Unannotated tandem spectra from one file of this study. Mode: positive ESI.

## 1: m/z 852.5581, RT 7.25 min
575.502 (100); 544.821 (14); 188.763 (11); 66.510 (9); 62.844 (8)

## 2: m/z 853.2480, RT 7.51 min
355.069 (100); 576.509 (98); 356.068 (76); 358.066 (67); 357.065 (62); 359.027 (40); 373.100 (40); 432.087 (39); 371.103 (32); 360.027 (32); 543.242 (29); 378.040 (27); 431.088 (25); 149.044 (25)

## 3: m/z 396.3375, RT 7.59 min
396.337 (100); 311.237 (49); 284.212 (37); 381.316 (35); 336.931 (21); 298.122 (20); 88.888 (18); 195.122 (18); 126.087 (17); 76.893 (15); 56.062 (13)

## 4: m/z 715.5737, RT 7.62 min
184.073 (100); 459.941 (9); 198.732 (7); 176.286 (7); 102.802 (7); 92.695 (6); 71.426 (6); 55.134 (5)

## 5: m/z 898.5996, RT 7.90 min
381.299 (100); 621.538 (21); 895.835 (9); 747.605 (8); 149.959 (7); 199.927 (6)

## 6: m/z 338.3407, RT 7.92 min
142.947 (100); 338.341 (15); 255.967 (6); 180.028 (5); 236.962 (5); 51.067 (4)

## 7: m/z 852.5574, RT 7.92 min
575.498 (100); 128.313 (30); 256.204 (27); 146.350 (26); 103.625 (26); 93.583 (24)

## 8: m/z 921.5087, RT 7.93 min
725.560 (100); 666.481 (47); 833.843 (30); 772.829 (24); 429.996 (23); 199.053 (22); 166.856 (19)

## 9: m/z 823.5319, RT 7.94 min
666.478 (100); 725.554 (97); 542.491 (32); 218.944 (15); 212.821 (14); 525.862 (13); 532.231 (13); 62.886 (13)

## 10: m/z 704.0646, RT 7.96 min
184.073 (100); 185.076 (10)

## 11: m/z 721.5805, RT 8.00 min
184.073 (100); 618.572 (4); 232.267 (4); 226.984 (3); 57.009 (3)

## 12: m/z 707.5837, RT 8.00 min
184.073 (100); 185.076 (16)

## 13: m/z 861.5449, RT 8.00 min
601.518 (100); 313.273 (38); 816.675 (33); 638.278 (25); 588.348 (25); 743.186 (24); 525.565 (21); 164.006 (21); 155.197 (16)

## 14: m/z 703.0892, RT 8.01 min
184.073 (100)

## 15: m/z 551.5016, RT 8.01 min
551.503 (100); 160.005 (43); 95.085 (43); 175.099 (41); 538.446 (41); 78.888 (33); 71.086 (33)

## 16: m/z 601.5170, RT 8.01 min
534.691 (100); 422.655 (99); 564.447 (94); 118.049 (85); 312.146 (78)

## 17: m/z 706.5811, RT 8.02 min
184.073 (100)

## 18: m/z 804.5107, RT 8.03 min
184.073 (100); 706.536 (20); 593.317 (4); 175.173 (3)

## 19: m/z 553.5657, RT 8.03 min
553.565 (100); 252.267 (8); 340.319 (7); 195.215 (3); 56.063 (3)

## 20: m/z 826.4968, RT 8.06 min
728.514 (100); 146.981 (72); 669.444 (52); 545.449 (44); 152.938 (38); 489.315 (38); 101.079 (35); 66.007 (26)

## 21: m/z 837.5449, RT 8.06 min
577.517 (100); 257.100 (8); 480.958 (7); 195.247 (7); 351.367 (7); 220.195 (6); 144.081 (6)

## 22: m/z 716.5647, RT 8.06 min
184.073 (100); 264.267 (68); 518.490 (55); 536.499 (25); 506.490 (12); 698.549 (8); 504.657 (7); 97.017 (7); 75.019 (6)

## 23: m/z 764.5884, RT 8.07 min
184.073 (100); 706.533 (8); 450.241 (4); 346.888 (4); 165.808 (3)

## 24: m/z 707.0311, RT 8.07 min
184.073 (100); 185.076 (9)

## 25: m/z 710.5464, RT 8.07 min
184.073 (100); 185.076 (57); 186.077 (48); 710.539 (11); 187.082 (8); 496.720 (8); 136.145 (7); 56.066 (6)

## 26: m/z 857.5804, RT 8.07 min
580.527 (100); 578.521 (55); 579.529 (46); 672.127 (11); 381.105 (10); 717.941 (10); 403.886 (10); 439.214 (10); 707.673 (10); 577.518 (9); 426.120 (9); 301.201 (9); 214.784 (9)

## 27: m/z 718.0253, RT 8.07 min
184.073 (100); 264.266 (8); 146.981 (7); 185.076 (6); 263.208 (4); 274.696 (4); 78.939 (3)

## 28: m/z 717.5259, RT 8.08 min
184.073 (100); 519.496 (32); 264.268 (26); 537.504 (17); 265.270 (15); 545.448 (15); 146.981 (11); 507.497 (11); 86.096 (8); 60.979 (5); 68.014 (5); 95.123 (4); 52.032 (4)

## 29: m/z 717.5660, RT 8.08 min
184.073 (100); 264.268 (33); 519.492 (26); 265.272 (22); 537.506 (13); 146.981 (13); 86.096 (10); 545.448 (7); 168.052 (6); 308.013 (6); 143.998 (6)

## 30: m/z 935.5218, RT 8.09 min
577.516 (100); 125.193 (11); 65.110 (8); 82.320 (8)

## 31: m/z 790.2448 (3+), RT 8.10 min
184.073 (100); 355.068 (40); 371.100 (27); 299.060 (23); 429.088 (21); 237.078 (18); 359.028 (16); 503.101 (12); 445.116 (10); 415.035 (7); 340.547 (5); 926.180 (5); 420.088 (5); 329.473 (4)

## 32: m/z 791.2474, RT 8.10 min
184.072 (100); 356.067 (23); 355.069 (22); 299.060 (22); 359.028 (20); 237.079 (16); 238.080 (14); 185.076 (12); 371.098 (12); 207.239 (9); 124.899 (8); 65.913 (8); 127.137 (8)

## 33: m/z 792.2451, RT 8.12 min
184.073 (100); 339.287 (82); 355.070 (28); 730.438 (20); 471.563 (19); 113.954 (17)

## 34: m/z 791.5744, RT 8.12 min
184.073 (100); 185.077 (12); 791.571 (11); 566.739 (8); 439.750 (7); 346.218 (7); 115.077 (6); 197.001 (6); 79.013 (5)

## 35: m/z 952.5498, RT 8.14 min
577.518 (100); 356.093 (12); 878.432 (12); 544.713 (11); 834.614 (11); 642.937 (10)

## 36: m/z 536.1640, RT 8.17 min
299.061 (100); 415.033 (34); 281.050 (17); 167.055 (16); 503.105 (15); 149.045 (15); 359.028 (13); 344.974 (7); 138.141 (6); 189.060 (5); 357.351 (5)

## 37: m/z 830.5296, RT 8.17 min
184.073 (100); 732.544 (19); 728.939 (6); 512.404 (5); 559.973 (5); 727.425 (5); 144.952 (5); 488.282 (5); 551.452 (5); 194.198 (4); 85.048 (4)

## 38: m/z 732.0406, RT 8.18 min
184.073 (100)

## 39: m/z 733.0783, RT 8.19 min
184.073 (100); 185.076 (10)

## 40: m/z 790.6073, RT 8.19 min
184.073 (100); 732.549 (11); 603.471 (7); 242.235 (7); 689.518 (7); 147.135 (6); 248.268 (6)

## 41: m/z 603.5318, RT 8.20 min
444.575 (100); 58.303 (97); 164.300 (96); 215.710 (94); 70.437 (93); 591.237 (92); 285.951 (91); 296.443 (91); 91.291 (89); 130.584 (86); 55.712 (82); 89.676 (80); 55.694 (77); 58.476 (71)

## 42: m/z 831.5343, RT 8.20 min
184.073 (100); 733.552 (34); 315.757 (10); 662.675 (9); 88.032 (9); 143.940 (8); 99.067 (8); 174.925 (8); 244.095 (8)

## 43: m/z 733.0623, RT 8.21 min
184.073 (100); 185.076 (9)

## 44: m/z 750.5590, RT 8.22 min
184.073 (100); 750.554 (17); 431.222 (5); 518.686 (5); 392.043 (5); 611.245 (5)

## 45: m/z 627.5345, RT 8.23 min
91.293 (100); 389.742 (70); 81.635 (66); 61.078 (61); 192.360 (61); 67.408 (59); 149.434 (59); 56.605 (57); 99.334 (56); 189.604 (54); 50.717 (52); 67.628 (50)

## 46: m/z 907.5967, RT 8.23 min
630.541 (100); 628.535 (73); 629.534 (69); 343.310 (33); 331.967 (17); 342.308 (17); 668.884 (16); 95.085 (15); 248.832 (15); 75.951 (15)

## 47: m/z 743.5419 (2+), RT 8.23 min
184.072 (100); 754.533 (43); 732.542 (24); 571.468 (21); 695.454 (20); 183.689 (10); 727.317 (8); 107.952 (8); 211.529 (8); 229.815 (8); 159.095 (7); 104.691 (7); 103.727 (7); 113.669 (7)

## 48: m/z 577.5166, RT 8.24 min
577.521 (100); 57.462 (70); 131.438 (63); 99.773 (63)

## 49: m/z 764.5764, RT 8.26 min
623.501 (100); 184.073 (78); 579.525 (25); 313.272 (8); 578.517 (7); 623.406 (6); 764.575 (6); 95.085 (4); 354.279 (4); 287.849 (3); 280.004 (3); 74.935 (3); 163.080 (3); 305.972 (3)

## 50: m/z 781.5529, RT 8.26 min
184.073 (100); 598.485 (63); 781.543 (58); 146.982 (36); 722.480 (31); 86.096 (23); 394.430 (23); 340.119 (22); 442.185 (21); 500.778 (21); 367.319 (20); 137.867 (19); 165.838 (18)

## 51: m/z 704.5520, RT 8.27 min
184.073 (100); 185.077 (7); 704.554 (6)

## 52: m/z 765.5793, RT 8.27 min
624.505 (100); 184.072 (90); 580.527 (12); 71.909 (10); 765.576 (10); 436.329 (8); 495.324 (8); 152.148 (8); 204.991 (8); 267.289 (8); 184.177 (8); 89.005 (7)

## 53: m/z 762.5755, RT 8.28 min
577.517 (100); 184.072 (7); 186.077 (3); 95.085 (3)

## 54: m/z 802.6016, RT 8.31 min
184.073 (100); 758.551 (11); 347.760 (8); 372.134 (8); 85.935 (8); 142.064 (7); 198.121 (7)

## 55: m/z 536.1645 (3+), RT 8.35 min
262.252 (100); 299.061 (87); 518.492 (72); 503.106 (40); 415.035 (34); 519.137 (16); 280.261 (15); 500.483 (14); 281.049 (13); 536.167 (11); 359.027 (7); 250.252 (7); 149.044 (5); 239.096 (5)

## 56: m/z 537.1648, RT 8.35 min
300.062 (100); 262.252 (98); 263.255 (77); 299.061 (69); 416.035 (34); 519.493 (27); 167.055 (24); 171.970 (17); 360.028 (16); 239.091 (15); 412.831 (15); 307.322 (14); 149.044 (12); 217.111 (12)

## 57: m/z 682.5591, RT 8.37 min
264.269 (100); 263.572 (41); 91.292 (41); 113.640 (38); 78.776 (37); 191.895 (35); 82.145 (32); 69.374 (30); 75.465 (29)

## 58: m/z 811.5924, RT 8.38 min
184.073 (100); 185.076 (41); 186.077 (18); 207.998 (16); 458.444 (8)

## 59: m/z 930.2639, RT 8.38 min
653.551 (100); 357.067 (17); 553.109 (17); 443.061 (14); 457.558 (14); 226.766 (14); 307.331 (14); 306.302 (12); 88.974 (12)

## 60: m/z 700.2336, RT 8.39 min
264.267 (100); 520.507 (36); 682.557 (18); 502.497 (14); 355.068 (12); 282.277 (8); 252.268 (6); 504.510 (4); 371.099 (4); 490.494 (4); 299.061 (3); 429.086 (3); 256.263 (3); 359.024 (2)

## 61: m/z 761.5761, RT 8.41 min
184.073 (100); 185.076 (40); 186.077 (29); 761.576 (13); 187.080 (4)

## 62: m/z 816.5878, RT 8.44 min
184.073 (100); 816.590 (4); 91.293 (4); 94.749 (3); 74.132 (2); 100.425 (2); 82.640 (2); 79.659 (2); 61.233 (2); 69.518 (2)

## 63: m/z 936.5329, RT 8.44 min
653.546 (100); 205.104 (18); 580.348 (18); 872.242 (17); 699.373 (16); 96.859 (13)

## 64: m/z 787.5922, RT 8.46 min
184.073 (100); 185.076 (34); 186.077 (19); 787.591 (10); 699.513 (7); 573.222 (7); 488.517 (6); 108.871 (6); 559.674 (6); 187.081 (5); 63.890 (5); 68.030 (5); 100.933 (5); 66.034 (4)

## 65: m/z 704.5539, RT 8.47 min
184.073 (100); 91.293 (6); 445.914 (5); 91.485 (5); 91.308 (5); 124.782 (4); 95.078 (4); 81.730 (4); 59.806 (4); 51.418 (4)

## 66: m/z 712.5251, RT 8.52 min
653.444 (100); 146.982 (67); 86.096 (58); 712.516 (56); 503.448 (53); 529.461 (46); 55.910 (39); 61.893 (39)

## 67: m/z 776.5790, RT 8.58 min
184.073 (100); 591.534 (49); 496.335 (5); 116.979 (5); 265.744 (5); 362.703 (5); 85.947 (5); 86.103 (5); 534.697 (4); 56.065 (4); 55.993 (4); 65.923 (4)

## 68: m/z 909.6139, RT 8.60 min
632.557 (100); 630.546 (52); 631.551 (38); 694.612 (24); 533.676 (23); 647.660 (22); 330.748 (19); 254.751 (19); 90.930 (17)

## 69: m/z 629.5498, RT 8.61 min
629.544 (100); 598.490 (49); 433.432 (42); 466.346 (38); 424.331 (37); 73.078 (33); 58.070 (32); 89.017 (31)

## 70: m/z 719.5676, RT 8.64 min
184.073 (100); 185.076 (20); 186.077 (14); 719.574 (9); 232.977 (4)

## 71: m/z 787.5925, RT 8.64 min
184.073 (100); 185.076 (35); 186.077 (31); 787.591 (11); 760.206 (5); 191.190 (4); 338.243 (4); 353.961 (4); 104.139 (3)

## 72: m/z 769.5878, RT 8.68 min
184.073 (100); 185.077 (22); 146.982 (17); 710.475 (16); 586.484 (14); 186.076 (5); 86.096 (5); 140.091 (5); 464.402 (4); 155.955 (4); 142.168 (4); 76.924 (4)

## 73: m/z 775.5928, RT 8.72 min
184.073 (100); 185.076 (35); 386.277 (26); 186.077 (26); 385.271 (23); 775.583 (10); 390.275 (9); 668.720 (7)

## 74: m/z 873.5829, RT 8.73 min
613.554 (100); 709.873 (77); 366.142 (63); 145.856 (59); 134.821 (51)

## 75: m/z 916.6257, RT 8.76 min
639.571 (100); 71.086 (26); 795.756 (16); 616.796 (15)

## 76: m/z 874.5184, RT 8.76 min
591.533 (100); 597.361 (10); 591.445 (10); 654.738 (9); 207.753 (8); 244.102 (8)

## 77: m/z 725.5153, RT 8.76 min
725.517 (100); 218.941 (12); 419.383 (11); 235.769 (11); 312.766 (11); 542.329 (10); 245.818 (9); 186.059 (9); 84.943 (8); 54.895 (7); 53.955 (7)

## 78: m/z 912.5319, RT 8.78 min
629.547 (100); 330.900 (21); 152.169 (21); 169.837 (19); 700.900 (19); 188.168 (18); 166.102 (16); 378.053 (16); 73.044 (15)

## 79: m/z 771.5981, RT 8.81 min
184.073 (100); 185.077 (36); 186.078 (27); 403.742 (8); 232.063 (8); 115.978 (7); 68.993 (6); 57.002 (5)

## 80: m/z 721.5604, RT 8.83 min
184.073 (100); 185.076 (30); 524.476 (20); 186.078 (19); 285.242 (16); 314.276 (13); 286.246 (9); 313.272 (9); 523.470 (5); 432.386 (5); 110.077 (4); 60.090 (3)

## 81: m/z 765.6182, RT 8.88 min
184.073 (100); 185.076 (11); 159.963 (8); 237.875 (8); 89.030 (7)

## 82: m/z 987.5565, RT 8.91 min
629.544 (100); 104.930 (26); 410.115 (24); 381.083 (24)

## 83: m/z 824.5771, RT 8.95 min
639.564 (100); 184.074 (63); 71.086 (40); 174.221 (32); 270.144 (30); 357.169 (28); 740.405 (27); 409.440 (25); 78.950 (23)

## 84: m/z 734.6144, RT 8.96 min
184.073 (100)

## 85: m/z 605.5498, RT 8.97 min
605.549 (100); 374.961 (23); 401.731 (23); 529.139 (21); 113.097 (17); 113.974 (17)

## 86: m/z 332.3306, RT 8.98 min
332.330 (100); 149.059 (32); 147.133 (6); 91.054 (6); 62.050 (5)

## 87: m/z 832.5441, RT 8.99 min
184.073 (100); 734.565 (21); 502.667 (3); 583.315 (3); 143.170 (3); 102.931 (3)

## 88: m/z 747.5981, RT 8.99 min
184.073 (100); 185.076 (16); 186.077 (5); 314.277 (4); 399.682 (4); 593.079 (4); 513.879 (3); 729.931 (3); 350.303 (3)

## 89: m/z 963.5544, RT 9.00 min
605.547 (100); 206.047 (15); 329.908 (14); 334.250 (14); 330.895 (13); 184.073 (12); 83.059 (10)

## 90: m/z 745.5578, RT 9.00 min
184.073 (100); 185.076 (12); 86.096 (2); 146.981 (2)

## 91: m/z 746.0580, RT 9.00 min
184.073 (100); 185.076 (11); 146.981 (5); 313.273 (3); 697.476 (2)

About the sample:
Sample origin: Homo sapiens
Mass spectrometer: Thermo Q Exactive Orbitrap
Preparation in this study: Monophasic extraction of cell plates with butanol-methanol 1:1; reversed-phase Acquity CSH C18 (100 x 2.1 mm, 1.7 um) on Q Exactive Orbitrap, positive mode.
This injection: genotype: THEM6 overexpression; material: prostate cancer cells; strain: CWR22res; extract: butanol-methanol 1:1; chromatography: Reversed phase; Acquity CSH C18 (100 x 2.1mm, 1.7um)
Study: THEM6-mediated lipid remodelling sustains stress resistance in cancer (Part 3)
